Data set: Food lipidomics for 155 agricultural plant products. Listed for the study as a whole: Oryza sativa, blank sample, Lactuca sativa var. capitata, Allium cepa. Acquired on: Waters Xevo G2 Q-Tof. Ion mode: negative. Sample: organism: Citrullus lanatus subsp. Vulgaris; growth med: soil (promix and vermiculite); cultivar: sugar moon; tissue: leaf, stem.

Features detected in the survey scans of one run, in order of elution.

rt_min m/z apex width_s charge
7.76 732.432 4.4e2 1 -
7.76 320.717 4.8e2 2 -
7.76 134.032 2.5e2 5 -
7.77 144.922 2.2e2 2 -
7.77 123.055 2.2e2 2 -
7.77 101.933 2.8e2 2 -
7.77 146.967 3.6e2 3 -
7.77 162.840 3.5e2 8 -
7.78 320.720 3.5e2 2 -
7.78 122.037 1.9e2 1 -
7.78 756.452 1.9e2 2 -
7.79 322.714 5.0e2 2 -
7.79 951.516 4.2e2 1 -
7.79 136.051 3.7e2 5 -
7.80 691.437 4.0e2 9 -
7.80 159.974 2.6e2 3 -
7.80 144.880 4.0e2 4 -
7.80 670.456 3.8e2 6 -
7.80 130.040 2.0e2 2 -
7.80 695.457 5.0e2 5 -
7.80 255.826 2.5e2 2 -
7.80 121.038 2.3e2 1 -
7.81 159.979 5.2e2 2 -
7.81 1239.939 1.9e2 3 -
7.81 110.045 1.9e2 4 -
7.82 127.047 4.1e2 3 -
7.82 951.533 4.0e2 2 -
7.82 257.823 3.2e2 1 -
7.82 697.474 3.0e2 4 -
7.82 199.805 6.1e2 6 -
7.82 123.058 3.3e2 2 -
7.82 134.038 2.0e2 4 -
7.83 219.844 6.0e2 8 -
7.83 581.557 2.5e2 2 -
7.85 299.201 6.3e2 10 -
7.85 139.008 3.6e2 4 -
7.85 124.054 2.3e2 3 -
7.87 160.843 2.7e2 3 -
7.87 571.529 2.4e2 4 -
7.87 696.449 2.0e2 5 -
7.88 951.513 3.9e2 5 1
7.89 144.884 4.8e2 3 -
7.89 255.826 3.3e2 6 -
7.89 324.714 2.2e2 5 -
7.90 669.442 7.0e2 3 -
7.92 693.451 5.9e2 7 -
7.92 695.458 5.5e2 4 -
7.93 201.798 3.8e2 3 -
7.94 938.552 4.5e2 2 1
7.94 692.433 2.0e2 2 -
7.95 221.841 3.5e2 7 -
7.95 257.818 3.2e2 9 -
7.95 951.525 3.3e2 4 -
7.95 146.969 3.0e2 3 -
7.96 670.456 4.0e2 5 -
7.96 751.635 4.3e2 2 -
7.96 148.053 2.3e2 3 -
7.96 146.961 3.2e2 1 -
7.96 694.456 2.8e2 4 -
7.96 136.053 2.6e2 1 -
7.96 101.933 2.1e2 1 -
7.96 430.636 2.0e2 2 -
7.97 324.713 2.7e2 2 -
7.97 951.500 3.1e2 3 -
7.98 972.778 3.1e2 2 -
7.98 142.881 3.0e2 6 -
7.98 134.040 2.3e2 2 -
7.98 106.043 1.9e2 6 -
7.99 255.824 3.6e2 2 -
7.99 144.882 4.4e2 3 -
7.99 136.052 3.2e2 2 -
8.00 134.033 3.0e2 3 -
8.00 754.426 3.8e2 2 -
8.01 834.571 2.3e2 3 -
8.01 939.551 2.2e2 2 -
8.01 693.447 6.6e2 4 -
8.01 691.432 3.4e2 4 -
8.01 160.842 2.0e2 2 -
8.01 937.515 7.3e2 3 -
8.01 261.889 2.2e2 2 -
8.01 124.052 2.0e2 1 -
8.01 187.943 2.0e2 3 -
8.02 320.713 5.6e2 3 -
8.02 160.982 3.1e2 2 -
8.03 121.040 2.3e2 1 -
8.04 673.467 2.0e2 1 -
8.06 123.060 2.0e2 5 -
8.06 322.717 3.7e2 6 -
8.06 951.516 2.7e2 2 -
8.07 142.883 2.2e2 5 -
8.07 162.840 2.2e2 4 -
8.07 695.459 6.6e2 3 -
8.08 293.174 2.6e2 1 -
8.08 549.565 5.5e2 2 -
8.08 255.824 2.7e2 3 -
8.09 939.552 2.9e2 2 -
8.09 693.462 5.5e2 2 -
8.09 171.063 2.3e2 2 -
8.09 672.466 2.3e2 2 -
8.10 550.566 3.8e2 3 -
8.10 695.473 2.6e2 2 -
8.10 142.886 1.9e2 2 -
8.11 219.844 5.7e2 6 -
8.11 694.456 3.1e2 2 -
8.11 951.502 2.8e2 3 -
8.11 148.051 2.5e2 2 -
8.11 137.035 1.9e2 3 -
8.11 732.452 2.9e2 2 -
8.11 146.964 2.6e2 3 -
8.12 159.975 3.1e2 5 -
8.13 696.482 2.9e2 1 -
8.13 106.043 2.0e2 2 -
8.13 322.711 4.4e2 3 -
8.13 121.037 3.6e2 3 -
8.14 952.531 5.3e2 1 -
8.14 819.528 3.8e2 2 1
8.14 939.557 2.8e2 1 -
8.14 134.035 2.6e2 4 -
8.15 951.521 2.8e2 3 -
8.15 216.881 2.4e2 2 -
8.15 106.039 1.9e2 3 -
8.15 101.933 3.6e2 2 -
8.15 124.051 2.4e2 2 -
8.16 749.606 4.6e2 2 -
8.16 199.804 4.0e2 3 -
8.16 695.461 6.7e2 2 -
8.16 691.434 2.9e2 3 -
8.16 697.485 2.6e2 4 -
8.16 673.465 2.3e2 3 -
8.16 694.451 3.0e2 2 -
8.16 938.541 2.4e2 8 -
8.17 322.718 4.4e2 5 -
8.17 299.201 6.8e2 8 -
8.17 219.848 4.1e2 2 -
8.17 255.824 2.9e2 4 -
8.17 221.844 2.5e2 2 -
8.17 187.942 2.0e2 4 -
8.18 195.809 6.3e2 2 -
8.18 107.026 1.9e2 3 -
8.19 819.529 2.0e2 2 -
8.19 134.035 2.3e2 3 -
8.20 691.422 3.4e2 2 -
8.20 146.968 2.5e2 3 -
8.20 940.540 2.4e2 2 -
8.20 159.889 2.2e2 1 -
8.20 134.900 1.9e2 2 -
8.20 670.453 6.3e2 3 -
8.21 937.542 3.7e2 2 -
8.21 123.056 3.4e2 2 -
8.21 951.517 2.2e2 3 -
8.22 120.057 2.1e2 3 -
8.22 197.810 7.2e2 3 -
8.22 748.614 2.3e2 5 -
8.23 696.459 2.9e2 1 -
8.23 144.881 3.9e2 2 -
8.23 221.844 2.7e2 5 -
8.23 257.818 2.6e2 3 -
8.23 734.459 1.9e2 4 -
8.25 322.708 3.6e2 2 -
8.25 124.053 3.1e2 2 -
8.25 693.449 7.2e2 13 -
8.25 134.037 3.1e2 3 -
8.26 219.844 4.5e2 3 -
8.26 255.819 2.6e2 3 -
8.26 150.070 2.2e2 2 -
8.26 144.885 3.7e2 7 -
8.26 732.454 3.4e2 2 -
8.26 159.895 2.1e2 1 -
8.26 139.049 2.0e2 2 -
8.27 671.454 6.7e2 2 -
8.27 199.805 4.3e2 5 -
8.27 101.935 2.2e2 3 -
8.27 672.474 3.4e2 2 1
8.28 137.035 2.1e2 5 -
8.29 187.937 3.6e2 2 -
8.29 320.716 4.5e2 3 -
8.29 142.882 4.5e2 3 -
8.29 695.456 4.9e2 3 -
8.29 107.023 2.3e2 3 -
8.30 124.051 2.0e2 1 -
8.31 243.904 2.5e2 2 -
8.31 201.801 2.5e2 1 -
8.31 695.469 4.7e2 5 -
8.32 322.714 4.3e2 3 -
8.32 123.054 3.2e2 2 -
8.32 130.042 3.3e2 2 -
8.32 257.823 2.1e2 4 -
8.33 485.287 2.6e2 1 -
8.33 134.036 2.1e2 1 -
8.34 565.593 3.2e2 2 -
8.34 159.975 2.7e2 3 -
8.34 669.456 6.3e2 2 -
8.34 299.201 6.1e2 4 -
8.34 123.051 2.1e2 1 -
8.35 344.189 2.0e2 1 -
8.36 199.806 5.4e2 5 -
8.36 142.878 5.3e2 2 -
8.37 320.715 3.1e2 2 -
8.37 221.844 3.2e2 2 -
8.38 121.042 2.9e2 2 -
8.38 187.942 1.9e2 2 -
8.38 124.052 2.4e2 5 -
8.38 221.830 1.9e2 2 -
8.39 937.531 4.9e2 2 -
8.39 695.461 3.9e2 3 -
8.39 694.463 4.2e2 3 -
8.39 144.880 3.2e2 5 -
8.40 693.456 5.5e2 4 -
8.40 219.844 3.8e2 3 -
8.41 693.440 6.9e2 3 -
8.41 695.474 2.9e2 2 -
8.41 243.902 2.6e2 1 -
8.41 134.038 2.3e2 2 -
8.42 938.529 5.6e2 2 -
8.42 255.823 4.0e2 1 -
8.42 162.836 2.7e2 2 -
8.42 952.506 2.5e2 2 -
8.42 937.523 3.5e2 4 -
8.43 121.040 2.5e2 3 -
8.43 107.024 2.4e2 2 -
8.43 670.449 4.6e2 4 -
8.43 563.570 4.6e2 2 -
8.43 691.431 4.0e2 3 -
8.43 221.840 3.2e2 1 -
8.43 136.053 1.9e2 3 -
8.44 142.882 3.4e2 4 -
8.44 734.452 2.8e2 2 -
8.44 159.975 3.1e2 4 -
8.44 299.197 5.2e2 2 -
8.44 101.935 2.7e2 2 -
8.45 952.521 3.3e2 2 -
8.46 1021.825 2.9e2 2 -
8.46 123.055 1.9e2 3 -
8.47 144.922 4.0e2 2 -
8.48 197.809 6.0e2 3 -
8.48 695.474 3.4e2 4 -
8.49 693.449 6.6e2 5 1
8.49 219.847 3.2e2 7 -
8.49 146.967 4.7e2 3 -
8.49 937.529 3.7e2 1 -
8.49 322.717 3.5e2 6 -
8.50 952.502 2.4e2 1 -
8.50 136.048 2.3e2 2 -
8.51 142.881 4.2e2 1 -
8.51 255.825 2.8e2 2 -
8.51 754.418 1.9e2 5 -
8.51 106.040 2.7e2 2 -
8.51 146.875 2.2e2 2 -
8.53 243.899 4.4e2 2 -
8.53 127.049 2.5e2 2 -
8.53 754.430 2.1e2 4 -
8.53 219.845 5.1e2 1 -
8.53 174.861 3.6e2 1 -
8.53 319.225 2.5e2 2 -
8.53 134.035 2.4e2 2 -
8.54 187.938 2.8e2 2 -
8.54 697.488 2.5e2 3 -
8.55 107.025 2.0e2 3 -
8.55 756.448 3.0e2 1 -
8.55 939.541 2.2e2 2 -
8.56 322.720 2.7e2 2 -
8.56 732.442 1.9e2 2 -
8.56 195.813 5.9e2 2 -
8.56 299.203 5.8e2 1 -
8.56 123.056 2.9e2 4 -
8.57 672.467 3.6e2 4 -
8.57 937.522 4.6e2 2 -
8.57 197.904 2.4e2 1 -
8.57 245.893 2.0e2 2 -
8.59 146.966 2.8e2 2 -
8.59 938.531 2.3e2 3 -
8.59 137.035 2.4e2 2 -
8.59 160.978 2.2e2 2 -
8.60 578.597 4.9e2 2 -
8.60 187.942 3.7e2 2 -
8.60 757.450 3.1e2 3 -
8.60 695.467 6.3e2 2 -
8.60 694.463 3.6e2 3 -
8.60 159.980 2.3e2 5 -
8.61 219.848 4.3e2 4 -
8.61 257.816 3.8e2 3 -
8.61 195.812 6.1e2 3 -
8.61 577.591 3.3e2 5 -
8.61 146.963 2.6e2 1 -
8.62 816.684 3.6e2 2 -
8.62 124.050 2.0e2 2 -
8.62 159.976 1.9e2 4 -
8.62 261.891 2.3e2 2 -
8.62 430.629 1.9e2 2 -
8.63 134.036 2.6e2 2 -
8.64 817.679 2.0e2 2 -
8.64 148.049 2.7e2 2 -
8.64 101.934 2.3e2 2 -
8.64 299.203 5.3e2 2 -
8.65 693.439 3.7e2 1 -
8.65 698.476 1.9e2 2 -
8.65 106.038 2.1e2 6 -
8.66 124.051 4.9e2 2 -
8.66 691.434 3.3e2 2 -
8.67 671.473 6.8e2 3 -
8.67 185.915 3.2e2 2 -
8.67 697.485 3.2e2 1 -
8.67 199.806 4.1e2 4 -
8.67 107.025 2.2e2 1 -
8.68 299.197 5.4e2 4 -
8.68 243.897 3.1e2 2 -
8.68 137.009 2.1e2 2 -
8.68 121.041 2.0e2 2 -
8.69 694.449 4.1e2 2 -
8.69 938.529 4.4e2 2 1
8.69 142.880 3.8e2 2 -
8.69 134.037 1.9e2 3 -
8.70 697.470 2.4e2 3 -
8.70 320.714 4.2e2 1 -
8.70 142.884 3.0e2 3 -
8.71 695.468 3.9e2 3 -
8.71 255.823 3.1e2 2 -
8.71 231.930 3.0e2 2 -
8.72 693.445 6.2e2 10 -
8.72 691.437 4.1e2 2 -
8.72 243.896 2.4e2 1 -
8.72 160.841 2.5e2 1 -
8.73 938.517 3.5e2 2 -
8.73 201.802 2.8e2 2 -
8.74 243.899 2.9e2 2 -
8.74 123.055 2.4e2 5 -
8.74 953.520 2.0e2 2 -
8.74 106.042 2.3e2 3 -
8.74 146.966 3.4e2 4 -
8.74 672.463 2.8e2 3 -
8.74 162.896 2.0e2 1 -
8.76 691.447 3.3e2 3 -
8.77 144.881 5.0e2 10 -
8.77 322.718 3.6e2 3 -
8.77 142.881 3.6e2 2 -
8.77 127.049 2.5e2 3 -
8.77 218.874 1.9e2 3 -
8.77 231.935 3.3e2 1 -
8.77 134.036 2.7e2 2 -
8.77 137.036 2.3e2 2 -
8.78 142.886 3.6e2 2 -
8.79 255.823 2.4e2 4 -
8.79 754.410 2.2e2 2 -
8.79 137.017 6.5e2 1 -
8.79 221.840 3.0e2 3 -
8.80 673.474 2.9e2 2 -
8.80 951.527 3.4e2 5 -
8.80 948.773 1.9e2 2 -
8.82 946.778 5.7e2 7 1
8.83 101.931 4.3e2 3 -
8.83 938.535 4.1e2 3 -
8.83 219.842 3.8e2 3 -
8.83 121.036 2.6e2 3 -
8.83 150.064 1.9e2 2 -
8.84 255.825 2.3e2 2 -
8.84 243.899 2.1e2 4 -
8.84 697.481 2.0e2 5 -
8.84 300.213 2.7e2 3 -
8.84 142.886 2.6e2 2 -
8.84 948.785 2.2e2 2 -
8.84 187.943 2.1e2 2 -
8.85 199.805 4.4e2 3 -
8.85 694.447 3.4e2 1 -
8.85 1050.860 2.7e2 1 -
8.85 162.841 2.0e2 2 -
8.86 195.814 5.5e2 4 -
8.86 180.859 5.3e2 1 -
8.86 320.719 3.1e2 8 -
8.86 695.466 3.4e2 2 -
8.86 732.455 3.4e2 1 -
8.87 670.463 3.1e2 2 -
8.87 187.945 2.4e2 2 -
8.88 144.885 2.9e2 2 -
8.88 159.980 2.0e2 2 -
8.89 101.933 4.2e2 1 -
8.89 672.461 2.5e2 3 -
8.89 756.447 3.0e2 2 -
8.89 221.840 2.5e2 2 -
8.90 146.964 3.3e2 3 -
8.90 939.555 2.8e2 2 -
8.90 691.446 2.6e2 2 -
8.90 146.880 2.0e2 2 -
8.90 696.474 1.9e2 2 -
8.92 299.203 6.9e2 2 -
8.92 245.897 2.4e2 2 -
8.92 199.804 7.0e2 1 -
8.92 691.434 3.4e2 2 -
8.93 695.475 3.7e2 2 -
8.93 144.922 2.6e2 2 -
8.93 952.514 2.2e2 3 -
8.93 243.905 1.9e2 2 -
8.94 199.808 3.2e2 2 -
8.94 124.048 3.1e2 2 -
8.94 127.049 3.0e2 1 -
8.94 692.440 2.9e2 1 -
8.94 672.472 2.3e2 4 -
8.94 257.818 2.2e2 2 -
8.94 195.812 6.1e2 3 -
8.94 693.457 5.9e2 4 1
8.94 939.534 2.7e2 3 -
